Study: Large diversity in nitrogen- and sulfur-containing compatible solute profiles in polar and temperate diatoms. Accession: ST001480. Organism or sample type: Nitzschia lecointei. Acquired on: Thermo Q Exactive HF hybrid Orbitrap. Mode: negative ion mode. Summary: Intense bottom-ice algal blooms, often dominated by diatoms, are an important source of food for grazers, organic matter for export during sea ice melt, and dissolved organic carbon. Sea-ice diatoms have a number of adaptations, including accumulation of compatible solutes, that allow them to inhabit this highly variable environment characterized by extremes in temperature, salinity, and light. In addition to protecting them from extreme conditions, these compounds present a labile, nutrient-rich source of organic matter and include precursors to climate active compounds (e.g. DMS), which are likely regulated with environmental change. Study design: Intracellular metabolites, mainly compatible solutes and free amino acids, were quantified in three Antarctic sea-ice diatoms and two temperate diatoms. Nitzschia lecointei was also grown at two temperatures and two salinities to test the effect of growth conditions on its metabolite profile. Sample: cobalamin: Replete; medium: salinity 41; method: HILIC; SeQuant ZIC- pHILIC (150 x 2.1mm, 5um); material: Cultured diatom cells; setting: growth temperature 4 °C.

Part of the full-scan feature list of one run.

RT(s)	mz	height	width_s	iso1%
378	88.039	1.0e5	7	-
379	171.012	3.6e5	149	-
380	102.055	1.2e5	6	-
380	128.034	1.2e5	17	-
381	60.978	2.3e5	11	-
383	123.901	1.3e5	63	-
384	115.075	1.9e5	58	-
384	272.884	1.6e5	21	-
385	145.051	5.1e5	16	-
385	92.024	3.6e5	15	-
385	110.035	2.0e5	6	-
385	163.062	2.0e5	22	-
385	133.051	1.9e5	6	-
385	72.008	1.3e5	11	-
386	147.044	1.0e5	13	-
389	227.551	1.9e5	13	-
389	88.039	1.2e5	14	-
389	105.935	9.6e4	7	-
389	61.017	2.5e5	5	-
389	297.153	1.3e5	33	-
389	77.968	1.1e5	14	-
390	137.940	1.0e5	5	-
391	154.087	1.4e5	37	-
391	124.051	1.2e5	6	-
391	206.163	1.2e5	9	-
392	117.055	6.8e4	9	-
393	60.957	2.6e5	18	-
393	99.019	1.6e5	12	-
394	60.869	6.8e5	6	-
394	68.013	2.7e5	31	-
394	135.030	2.0e5	26	-
394	118.926	1.0e5	14	-
394	129.055	8.7e4	4	-
395	87.008	1.1e5	16	-
395	122.035	1.1e5	7	-
395	232.925	9.2e4	19	-
396	227.549	2.0e5	6	-
396	235.954	1.1e5	10	-
397	120.056	4.4e5	8	-
397	171.067	3.3e5	7	-
